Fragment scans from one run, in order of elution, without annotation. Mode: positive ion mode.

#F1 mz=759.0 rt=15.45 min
- 149.2,0.405
- 167.2,0.329
- 221.3,0.219
- 225.3,0.243
- 239.3,0.293
- 281.3,0.398
- 282.3,0.213
- 299.4,1.000
- 300.4,0.507
- 301.4,0.270
- 345.3,0.198
- 355.4,0.242
- 359.4,0.510
- 360.4,0.286
- 361.4,0.195
- 415.4,0.225
- 416.4,0.201
- 429.5,0.243
- 430.5,0.224
- 503.6,0.220
- 504.6,0.244
- 505.6,0.250

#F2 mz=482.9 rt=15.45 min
- 71.2,0.025
- 87.1,0.014
- 89.1,0.631
- 90.2,0.029
- 107.2,0.014
- 130.2,0.027
- 133.2,0.469
- 134.2,0.045
- 146.8,0.014
- 146.9,0.012
- 173.5,0.017
- 177.3,0.130
- 178.3,0.014
- 183.4,0.013
- 195.3,0.036
- 239.4,0.043
- 283.5,1.000
- 284.5,0.157
- 441.7,0.017
- 465.8,0.078
- 466.8,0.029
- 482.9,0.067

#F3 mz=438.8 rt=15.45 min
- 71.2,0.016
- 87.1,0.011
- 89.1,0.477
- 130.2,0.052
- 133.2,0.390
- 134.2,0.022
- 151.2,0.047
- 173.5,0.037
- 173.5,0.039
- 177.3,0.061
- 195.3,0.051
- 239.4,1.000
- 240.4,0.075
- 421.7,0.011
- 421.8,0.053
- 438.8,0.011

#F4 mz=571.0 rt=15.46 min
- 87.1,0.035
- 89.1,0.775
- 90.2,0.027
- 101.1,0.020
- 130.2,0.032
- 133.2,0.738
- 134.2,0.045
- 161.0,0.021
- 173.5,0.071
- 173.5,0.045
- 177.3,0.220
- 195.3,0.027
- 221.4,0.055
- 283.5,0.062
- 283.6,0.033
- 305.9,0.023
- 327.5,0.027
- 371.6,1.000
- 372.6,0.206
- 540.1,0.043
- 555.0,0.028
- 571.0,0.276

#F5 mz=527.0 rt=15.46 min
- 71.2,0.024
- 85.9,0.019
- 87.1,0.023
- 89.1,0.725
- 90.2,0.027
- 130.2,0.073
- 133.2,0.742
- 134.2,0.036
- 173.5,0.152
- 177.3,0.205
- 178.3,0.034
- 195.3,0.039
- 198.2,0.018
- 221.4,0.021
- 239.4,0.021
- 283.5,0.054
- 327.5,1.000
- 328.5,0.222
- 472.9,0.018
- 509.9,0.061
- 510.9,0.031
- 527.0,0.198

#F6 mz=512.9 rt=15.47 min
- 87.1,0.028
- 89.1,0.804
- 101.2,0.034
- 130.2,0.047
- 133.2,0.812
- 134.2,0.027
- 173.5,0.029
- 173.5,0.063
- 177.3,0.233
- 178.3,0.033
- 221.4,0.029
- 239.4,0.026
- 283.5,0.134
- 298.1,0.025
- 327.5,1.000
- 327.5,0.039
- 328.5,0.196
- 377.7,0.027
- 495.9,0.098
- 496.9,0.062
- 506.3,0.025
- 512.9,0.169

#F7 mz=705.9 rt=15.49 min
- 91.1,0.134
- 173.5,0.473
- 223.3,0.166
- 225.3,0.114
- 285.3,0.142
- 287.3,0.144
- 299.4,0.166
- 355.4,0.207
- 356.4,0.331
- 357.4,0.346
- 358.4,0.256
- 360.4,0.118
- 361.4,0.153
- 362.4,0.146
- 372.5,0.145
- 373.5,0.240
- 374.5,0.142
- 430.5,0.131
- 431.5,0.141
- 432.5,0.163
- 447.6,0.111
- 706.3,1.000

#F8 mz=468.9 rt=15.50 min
- 85.2,0.018
- 87.1,0.021
- 89.1,0.775
- 90.2,0.034
- 109.0,0.018
- 130.2,0.057
- 133.2,0.500
- 134.2,0.031
- 173.5,0.171
- 177.3,0.192
- 192.8,0.017
- 195.3,0.049
- 207.0,0.019
- 239.4,0.075
- 241.6,0.016
- 263.6,0.019
- 283.5,1.000
- 284.5,0.138
- 403.9,0.016
- 451.8,0.079
- 452.8,0.029
- 468.9,0.028

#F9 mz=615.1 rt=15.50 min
- 87.1,0.055
- 89.1,0.794
- 133.2,0.655
- 134.2,0.059
- 173.5,0.039
- 173.5,0.059
- 173.5,0.043
- 177.3,0.219
- 221.4,0.058
- 251.4,0.045
- 265.5,0.079
- 327.5,0.054
- 341.5,0.043
- 371.6,0.069
- 415.7,1.000
- 415.7,0.056
- 416.7,0.250
- 467.8,0.043
- 574.1,0.055
- 575.1,0.043
- 598.1,0.057
- 615.1,0.432

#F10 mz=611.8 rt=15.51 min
- 91.1,0.191
- 114.2,0.307
- 167.2,0.147
- 173.5,0.547
- 190.3,0.129
- 239.3,0.365
- 240.3,0.206
- 241.3,0.109
- 285.3,0.251
- 286.3,0.164
- 299.4,0.312
- 300.4,0.203
- 301.4,0.083
- 355.4,1.000
- 356.4,0.989
- 357.4,0.641
- 374.5,0.096
- 417.4,0.086
- 420.4,0.159
- 421.4,0.086
- 567.1,0.124
- 611.8,0.460

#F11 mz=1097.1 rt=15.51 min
- 106.0,0.017
- 107.3,0.018
- 109.2,0.019
- 109.9,0.018
- 110.7,0.021
- 120.5,0.025
- 127.8,0.022
- 144.5,0.029
- 146.8,0.024
- 146.8,0.034
- 146.8,0.046
- 146.9,0.044
- 170.0,0.028
- 173.5,0.073
- 190.5,0.034
- 220.2,0.030
- 228.3,0.028
- 317.8,0.032
- 560.1,0.762
- 561.1,1.000
- 562.1,0.608
- 615.1,0.040

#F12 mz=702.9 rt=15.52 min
- 91.1,0.143
- 114.2,0.303
- 167.2,0.109
- 173.5,0.094
- 190.3,0.091
- 223.3,0.369
- 225.3,0.214
- 285.3,0.403
- 297.4,0.125
- 299.4,0.539
- 300.4,0.123
- 355.4,1.000
- 356.4,0.293
- 359.4,0.515
- 360.4,0.162
- 371.5,0.575
- 372.5,0.215
- 382.4,0.096
- 429.5,0.377
- 430.5,0.169
- 445.6,0.221
- 446.6,0.112

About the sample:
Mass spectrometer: Orbitrap ID-X
Study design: Interlaboratory comparison of LC-MS analysis of marine dissolved organic matter and algal extracts. Samples include algal extracts (A), a mixture (M), and dilutions/mixtures thereof, with blanks and QC mixes measured in triplicate in positive mode.
Run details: method: Orbitrap ID-X, positive mode, MS2; run type: blank
Project: DOM Interlab-LCMS 2021 - lab13
Accession: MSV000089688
